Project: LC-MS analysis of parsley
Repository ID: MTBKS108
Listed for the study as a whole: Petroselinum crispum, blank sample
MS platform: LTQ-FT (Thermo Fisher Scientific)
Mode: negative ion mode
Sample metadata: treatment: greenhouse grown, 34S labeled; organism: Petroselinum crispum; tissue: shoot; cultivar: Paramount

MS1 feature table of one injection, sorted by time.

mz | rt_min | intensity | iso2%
1143.3351 | 43.27 | 4.6e4 | -
629.2472 | 43.27 | 4.3e4 | -
1100.3256 | 43.27 | 3.9e4 | -
689.2258 | 43.27 | 3.7e4 | -
333.1924 | 43.27 | 2.3e4 | -
817.2782 | 43.27 | 2.2e4 | -
623.1949 | 43.27 | 1.7e4 | -
528.2304 | 43.27 | 1.4e4 | -
973.4487 | 43.33 | 1.1e5 | -
543.1721 | 43.33 | 9.2e4 | -
1014.4872 | 43.33 | 8.2e4 | -
405.1762 | 43.33 | 4.4e4 | -
451.1841 | 43.33 | 2.4e4 | -
735.2313 | 43.33 | 2.3e4 | -
497.1808 | 43.33 | 2.2e4 | -
969.4161 | 43.41 | 8.6e4 | 22
645.2033 | 43.41 | 5.3e4 | -
435.1302 | 43.41 | 4.7e4 | -
881.4063 | 43.41 | 4.7e4 | -
375.2029 | 43.41 | 3.3e4 | -
479.2123 | 43.41 | 2.2e4 | -
329.1614 | 43.41 | 1.8e4 | -
509.2972 | 43.41 | 1.6e4 | -
665.3046 | 43.41 | 1.1e4 | -
517.1568 | 43.49 | 9.0e4 | -
591.2681 | 43.49 | 8.7e4 | -
529.1571 | 43.49 | 5.0e4 | -
695.3473 | 43.49 | 2.6e4 | -
479.1200 | 43.49 | 2.5e4 | -
635.2745 | 43.49 | 2.4e4 | -
250.0722 | 43.49 | 2.3e4 | -
1049.4024 | 43.49 | 2.2e4 | -
775.3127 | 43.49 | 2.2e4 | -
563.1963 | 43.49 | 1.6e4 | -
559.1770 | 43.49 | 1.3e4 | -
805.2768 | 43.49 | 1.2e4 | -
847.3238 | 43.57 | 1.4e5 | -
688.2234 | 43.57 | 1.1e5 | -
347.1713 | 43.57 | 8.3e4 | -
734.2302 | 43.57 | 6.7e4 | -
